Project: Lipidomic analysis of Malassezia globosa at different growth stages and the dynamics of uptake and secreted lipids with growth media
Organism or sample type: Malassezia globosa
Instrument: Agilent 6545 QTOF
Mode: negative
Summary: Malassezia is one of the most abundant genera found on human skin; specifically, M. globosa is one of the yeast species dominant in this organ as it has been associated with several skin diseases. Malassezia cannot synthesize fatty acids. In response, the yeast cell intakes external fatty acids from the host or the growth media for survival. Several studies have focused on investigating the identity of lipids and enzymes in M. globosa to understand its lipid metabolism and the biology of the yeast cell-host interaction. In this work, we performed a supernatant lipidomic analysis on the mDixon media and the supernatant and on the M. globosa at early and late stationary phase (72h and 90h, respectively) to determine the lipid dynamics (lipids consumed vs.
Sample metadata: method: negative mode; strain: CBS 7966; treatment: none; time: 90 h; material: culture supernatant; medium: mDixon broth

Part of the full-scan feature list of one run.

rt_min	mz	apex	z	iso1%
11.27	231.014	1.1e3	-	-
11.28	160.008	1.7e3	-	-
11.28	217.035	1.0e3	-	-
11.29	261.043	1.1e3	-	-
11.30	160.013	9.5e2	-	-
11.31	230.014	9.8e2	-	-
11.32	247.062	1.2e3	-	-
11.34	139.007	1.2e3	-	-
11.37	168.836	1.2e3	-	-
11.37	116.026	1.2e3	-	-
11.38	182.988	1.7e3	-	-
11.38	191.016	1.5e3	-	-
11.38	627.501	1.0e3	-	-
11.41	220.028	9.8e2	-	-
11.42	517.322	1.2e3	-	-
11.42	158.026	9.4e2	-	-
11.46	105.017	1.6e3	-	-
11.46	134.895	9.3e2	-	-
11.46	161.011	1.1e3	-	-
11.46	177.001	9.4e2	-	-
11.47	176.020	1.1e3	-	-
11.48	132.013	1.6e3	-	-
11.48	217.034	1.1e3	-	-
11.49	247.024	1.6e3	-	-
11.56	123.902	1.7e3	-	-
11.56	219.029	1.7e3	-	-
11.56	206.015	1.4e3	-	-
11.56	159.022	1.0e3	-	-
11.57	170.833	2.3e3	-	-
11.57	231.015	1.1e3	-	-
11.57	177.016	1.0e3	-	-
11.57	231.011	1.1e3	-	-
11.58	234.026	1.5e3	-	-
11.59	128.999	1.3e3	-	-
11.60	149.004	1.6e3	-	-
11.61	161.004	1.3e3	-	-
11.61	245.029	1.0e3	-	-
11.61	193.012	9.4e2	-	-
11.62	673.543	1.2e3	1	58
11.62	489.315	2.5e3	1	20
11.64	146.012	1.8e3	-	-
11.65	248.025	2.1e3	-	-
11.65	915.601	1.1e3	1	92
11.67	251.017	1.1e3	-	-
11.67	219.049	1.1e3	-	-
11.67	175.021	1.9e3	-	-
11.67	159.024	9.2e2	-	-
11.68	546.353	9.6e2	-	-
11.69	113.003	1.8e3	-	-
11.69	246.065	1.2e3	-	-
11.69	529.319	9.9e2	-	-
11.71	654.521	1.3e3	-	-
11.71	544.351	1.3e3	-	-
11.71	177.001	1.1e3	-	-
11.71	532.321	9.3e2	-	-
11.72	160.008	1.1e3	-	-
11.72	230.014	1.0e3	-	-
11.72	119.025	9.3e2	-	-
11.72	589.353	9.9e2	1	48
11.75	530.321	1.8e3	-	-
11.75	102.005	9.4e2	-	-
11.78	451.293	9.7e2	-	-
11.79	219.049	1.3e3	-	-
11.79	246.026	1.3e3	-	-
11.79	160.009	9.8e2	-	-
11.79	145.049	9.8e2	-	-
11.80	103.002	1.8e3	-	-
11.80	104.001	1.1e3	-	-
11.81	125.900	1.8e3	-	-
11.81	132.923	1.8e3	-	-
11.83	159.021	1.0e3	-	-
11.83	123.902	1.5e3	-	-
11.83	192.015	9.8e2	-	-
11.84	176.019	1.2e3	-	-
11.85	501.322	9.3e2	-	-
11.86	143.901	1.9e3	-	-
11.87	247.024	1.5e3	-	-
11.87	746.611	1.4e3	-	-
11.87	185.010	1.0e3	-	-
11.87	710.651	1.2e3	-	-
11.88	931.210	2.3e3	-	-
11.88	930.212	1.0e3	-	-
11.88	960.223	1.0e3	-	-
11.88	218.031	1.5e3	-	-
11.89	129.000	1.6e3	-	-
11.89	415.323	1.1e3	-	-
11.90	709.649	2.0e3	-	-
11.90	134.894	1.0e3	-	-
11.90	932.210	2.0e3	1	82
11.91	128.999	1.4e3	-	-
11.91	231.014	1.0e3	-	-
11.92	218.928	1.7e3	-	-
11.92	235.023	1.6e3	-	-
11.92	959.221	1.5e3	-	-
11.93	459.314	1.0e3	-	-
11.93	885.221	1.7e3	1	74
11.93	884.224	9.9e2	-	-
11.93	104.001	9.8e2	-	-
11.94	107.025	9.4e2	-	-
11.94	670.543	1.3e3	1	59
11.95	128.002	1.3e3	-	-
11.96	955.971	2.0e3	-	-
11.97	696.560	1.7e3	1	34
11.97	517.321	1.3e3	-	-
11.97	460.314	1.2e3	-	-
11.98	109.041	1.1e3	-	-
11.98	339.328	1.0e3	-	-
12.00	190.020	1.3e3	-	-
12.00	579.502	1.8e3	-	-
12.01	191.016	1.7e3	-	-
12.01	156.015	1.3e3	-	-
12.02	148.007	1.0e3	-	-
12.02	221.009	1.0e3	-	-
12.03	580.505	1.1e3	-	-
12.03	218.014	9.2e2	-	-
12.03	132.013	1.8e3	-	-
12.03	231.010	1.1e3	-	-
12.04	417.323	1.6e3	-	-
12.04	112.007	1.4e3	-	-
12.06	132.923	1.6e3	-	-
12.06	245.029	1.1e3	-	-
12.06	326.191	1.1e3	-	-
12.08	175.873	1.0e3	-	-
12.09	248.025	2.0e3	-	-
12.10	104.001	1.2e3	-	-
12.11	128.999	1.5e3	-	-
12.11	415.321	1.1e3	-	-
12.12	231.015	1.4e3	-	-
12.15	239.060	1.2e3	-	-
12.15	104.021	9.5e2	-	-
12.16	134.894	1.2e3	-	-
12.18	415.322	9.7e2	-	-
12.18	246.064	9.5e2	-	-
12.19	311.169	2.0e3	-	-
12.20	219.049	1.1e3	-	-
12.20	218.015	1.1e3	-	-
12.23	149.005	1.3e3	-	-
12.25	143.901	1.7e3	-	-
12.27	529.321	9.7e2	-	-
12.28	123.902	1.4e3	-	-
12.28	206.015	1.4e3	-	-
12.29	219.050	1.2e3	-	-
12.29	147.008	1.9e3	-	-
12.30	245.029	1.1e3	-	-
12.30	513.329	1.2e3	-	-
12.31	159.021	9.6e2	-	-
12.32	247.025	1.5e3	-	-
12.33	231.013	1.2e3	-	-
12.35	132.014	1.7e3	-	-
12.35	579.502	1.8e3	1	55
12.35	182.989	1.4e3	-	-
12.36	246.066	1.0e3	-	-
12.37	247.023	1.0e3	-	-
12.41	218.032	1.5e3	-	-
12.42	174.024	1.4e3	-	-
12.43	128.002	1.4e3	-	-
12.43	247.062	1.1e3	-	-
12.43	251.017	1.1e3	-	-
12.43	231.010	9.3e2	-	-
12.45	517.322	1.3e3	-	-
12.46	112.007	2.2e3	-	-
12.47	220.027	1.7e3	-	-
12.48	123.902	1.6e3	-	-
12.48	161.005	1.0e3	-	-
12.49	134.895	9.3e2	-	-
12.49	206.014	1.0e3	-	-
12.50	104.021	9.5e2	-	-
12.53	231.014	1.2e3	-	-
12.53	116.026	1.1e3	-	-
12.54	246.065	1.2e3	-	-
12.54	219.011	1.0e3	-	-
12.55	429.304	9.3e2	-	-
12.59	337.206	9.9e2	-	-
12.60	142.925	9.4e2	-	-
12.61	221.026	1.1e3	-	-
12.61	247.061	1.0e3	-	-
12.62	231.014	1.1e3	-	-
12.63	177.001	1.0e3	-	-
12.63	230.014	9.9e2	-	-
12.65	293.179	1.3e3	-	-
12.67	219.049	1.1e3	-	-
12.67	189.022	9.6e2	-	-
12.68	104.001	1.2e3	-	-
12.70	207.010	1.4e3	-	-
12.71	219.029	1.5e3	-	-
12.72	159.020	1.0e3	-	-
12.72	218.052	9.3e2	-	-
12.74	673.525	1.1e3	-	-
12.75	103.002	2.5e3	-	-
12.75	262.039	1.0e3	-	-
12.75	231.012	9.8e2	-	-
12.76	559.331	1.4e3	-	-
12.76	697.504	1.3e3	1	46
12.77	116.929	1.1e3	-	-
12.77	485.348	9.7e2	-	-
12.77	701.538	1.4e3	-	-
12.82	125.900	1.0e3	-	-
12.85	177.016	9.6e2	-	-
12.87	221.024	1.3e3	-	-
12.87	160.009	9.8e2	-	-
12.89	175.023	9.6e2	-	-
12.90	517.322	9.4e2	-	-
12.91	145.049	1.2e3	-	-
12.92	235.022	1.1e3	-	-
12.93	176.020	1.1e3	-	-
12.96	161.005	1.0e3	-	-
12.99	105.017	2.0e3	-	-
12.99	146.013	1.6e3	-	-
12.99	119.025	1.0e3	-	-
13.00	104.001	1.5e3	-	-
13.00	247.025	1.4e3	-	-
13.01	955.971	1.8e3	-	-
13.02	132.923	1.8e3	-	-
13.02	284.268	1.3e3	-	-
13.02	104.021	1.0e3	-	-
13.03	161.007	1.0e3	-	-
13.05	629.517	1.4e3	1	63
13.06	218.929	1.3e3	-	-
13.06	159.021	1.2e3	-	-
13.06	293.180	1.6e3	-	-
13.06	235.024	1.2e3	-	-
13.07	460.315	1.1e3	-	-
13.07	247.061	1.1e3	-	-
13.11	218.015	1.1e3	-	-
13.14	148.008	1.2e3	-	-
13.15	220.028	1.0e3	-	-
13.16	128.999	1.4e3	-	-
13.16	173.010	1.4e3	-	-
13.16	161.005	1.2e3	-	-
13.16	231.013	1.1e3	-	-
13.17	125.899	1.7e3	-	-
13.18	192.016	1.1e3	-	-
13.20	107.025	9.5e2	-	-
13.21	190.019	1.8e3	-	-
13.22	220.013	1.3e3	-	-
13.23	109.041	1.0e3	-	-
13.23	1008.229	9.5e2	-	-
13.24	168.836	1.1e3	-	-
13.24	1004.230	1.0e3	-	-
13.25	1005.229	2.2e3	1	81
13.26	247.060	9.2e2	-	-
13.27	474.405	9.6e2	-	-
13.27	517.325	9.4e2	-	-
13.27	1007.228	1.6e3	-	-
13.28	529.320	1.2e3	-	-
13.28	473.402	1.8e3	-	-
13.30	146.012	1.9e3	-	-
13.32	245.029	1.0e3	-	-
13.32	123.902	1.5e3	-	-
13.33	961.240	1.2e3	1	49
13.35	959.240	1.8e3	1	70
13.35	805.985	1.2e3	-	-
13.36	313.079	1.0e3	-	-
13.37	246.025	1.3e3	-	-
13.37	231.011	9.3e2	-	-
13.38	128.001	1.2e3	-	-
13.38	165.041	1.5e3	-	-
13.38	451.293	1.3e3	-	-
13.38	1094.242	9.9e2	-	-
13.39	221.025	9.8e2	-	-
13.41	168.836	1.3e3	-	-
13.42	219.050	1.6e3	-	-
13.42	246.027	1.4e3	-	-
13.43	206.014	1.4e3	-	-
13.43	284.268	1.0e3	-	-
13.43	192.015	9.5e2	-	-
13.44	176.006	9.5e2	-	-
13.44	129.002	9.5e2	-	-
13.46	172.830	1.4e3	-	-
13.46	163.003	9.9e2	-	-
13.46	231.013	1.6e3	-	-
13.47	107.025	1.1e3	-	-
13.48	182.988	1.2e3	-	-
13.48	284.269	1.2e3	-	-
13.52	517.322	1.3e3	-	-
13.53	161.004	1.4e3	-	-
13.55	235.023	1.7e3	-	-
13.56	129.021	2.0e3	-	-
13.57	160.009	1.1e3	-	-
13.57	159.022	1.0e3	-	-
13.58	105.017	1.4e3	-	-
13.58	128.998	1.5e3	-	-
13.58	174.828	9.6e2	-	-
13.59	220.028	1.1e3	-	-
13.60	112.007	1.4e3	-	-
13.60	102.005	9.9e2	-	-
13.61	247.024	1.4e3	-	-
13.61	335.012	1.2e3	-	-
13.63	142.925	9.7e2	-	-
13.65	218.033	1.6e3	-	-
13.66	175.874	1.1e3	-	-
13.67	219.029	1.7e3	-	-
13.69	489.320	1.5e3	-	-
13.69	159.021	9.3e2	-	-
13.70	263.035	9.6e2	-	-
13.72	247.026	1.1e3	-	-
13.72	217.012	1.1e3	-	-
13.72	746.615	1.3e3	-	-
13.72	326.187	1.2e3	-	-
13.73	116.026	1.2e3	-	-
13.76	529.323	1.0e3	-	-
13.77	142.925	1.2e3	-	-
13.78	128.999	1.5e3	-	-
13.78	177.002	1.3e3	-	-
13.80	119.025	9.6e2	-	-
13.81	113.003	2.0e3	-	-
13.82	582.513	1.4e3	1	52
13.82	915.213	9.6e2	1	81
13.82	185.011	9.6e2	-	-
13.83	250.022	9.5e2	-	-
13.84	262.041	1.1e3	-	-
13.87	1095.859	1.3e3	1	73
13.87	118.997	9.9e2	-	-
13.88	247.061	1.2e3	-	-
13.89	1007.900	1.3e3	1	74
13.89	217.015	1.0e3	-	-
13.91	116.026	1.0e3	-	-
13.92	517.321	1.1e3	-	-
13.92	104.001	9.8e2	-	-
13.93	189.022	9.5e2	-	-
13.95	161.004	1.4e3	-	-
13.96	149.004	1.2e3	-	-
13.97	262.038	1.1e3	-	-
13.97	104.021	9.7e2	-	-
13.99	160.009	1.2e3	-	-
13.99	983.994	9.4e2	-	-
14.00	200.060	9.9e2	-	-
14.03	123.902	1.6e3	-	-
14.03	337.205	9.3e2	-	-
14.04	234.026	1.5e3	-	-
14.06	156.014	1.2e3	-	-
14.07	218.031	1.4e3	-	-
14.08	103.002	2.4e3	-	-
14.08	109.041	9.4e2	-	-
14.08	116.929	1.5e3	-	-
14.09	231.012	1.2e3	-	-
14.11	955.971	1.8e3	-	-
14.11	134.894	9.9e2	-	-
14.12	125.899	1.5e3	-	-
14.12	255.233	1.2e3	-	-
14.12	246.065	1.0e3	-	-
14.12	275.017	1.0e3	-	-
14.13	233.029	1.2e3	-	-
14.14	159.022	9.5e2	-	-
14.16	471.382	9.4e2	-	-
14.17	559.475	1.5e3	-	-
14.17	721.456	9.6e2	-	-
14.19	161.004	1.3e3	-	-
14.23	221.025	9.6e2	-	-
14.24	104.997	2.5e3	-	-
14.24	235.023	1.5e3	-	-
14.24	173.010	1.3e3	-	-
14.24	473.311	9.7e2	-	-
14.24	160.010	1.0e3	-	-
14.27	207.011	1.3e3	-	-
14.28	119.026	1.1e3	-	-
14.29	112.007	1.4e3	-	-
14.29	230.015	9.6e2	-	-
14.31	246.064	9.6e2	-	-
14.31	201.056	9.4e2	-	-
14.32	176.020	1.1e3	-	-
14.34	156.014	1.2e3	-	-
14.34	159.025	9.8e2	-	-
14.37	247.025	1.6e3	-	-
14.38	657.548	1.9e3	1	48
14.41	417.323	1.9e3	-	-
14.42	160.009	9.5e2	-	-
14.43	177.016	1.1e3	-	-
14.44	517.322	1.3e3	-	-
14.44	159.021	9.9e2	-	-
14.45	560.331	1.1e3	-	-
14.47	558.334	1.4e3	-	-
14.48	462.314	9.2e2	-	-
14.48	236.023	9.3e2	-	-
14.50	415.323	1.1e3	-	-
14.50	163.003	1.0e3	-	-
14.50	233.029	1.1e3	-	-
14.52	161.005	1.1e3	-	-
14.54	1081.248	1.4e3	1	92
14.54	246.065	1.1e3	-	-
14.55	1079.248	1.9e3	-	-
14.55	459.317	1.1e3	-	-
14.55	218.052	9.4e2	-	-
14.55	235.023	1.4e3	-	-
14.55	1078.249	1.0e3	-	-
14.56	1080.247	2.1e3	-	-
14.56	1108.259	1.0e3	-	-
14.56	1167.263	9.4e2	1	105
14.57	532.320	1.2e3	-	-
14.58	239.060	1.4e3	-	-
14.58	165.041	1.2e3	-	-
14.60	148.008	1.1e3	-	-
14.60	128.998	1.3e3	-	-
14.63	104.001	1.3e3	-	-
14.64	118.996	1.2e3	-	-
14.65	159.022	9.7e2	-	-
14.66	1033.258	1.6e3	-	-
14.66	1035.259	1.0e3	1	63
14.67	231.014	1.2e3	-	-
14.69	104.021	1.2e3	-	-
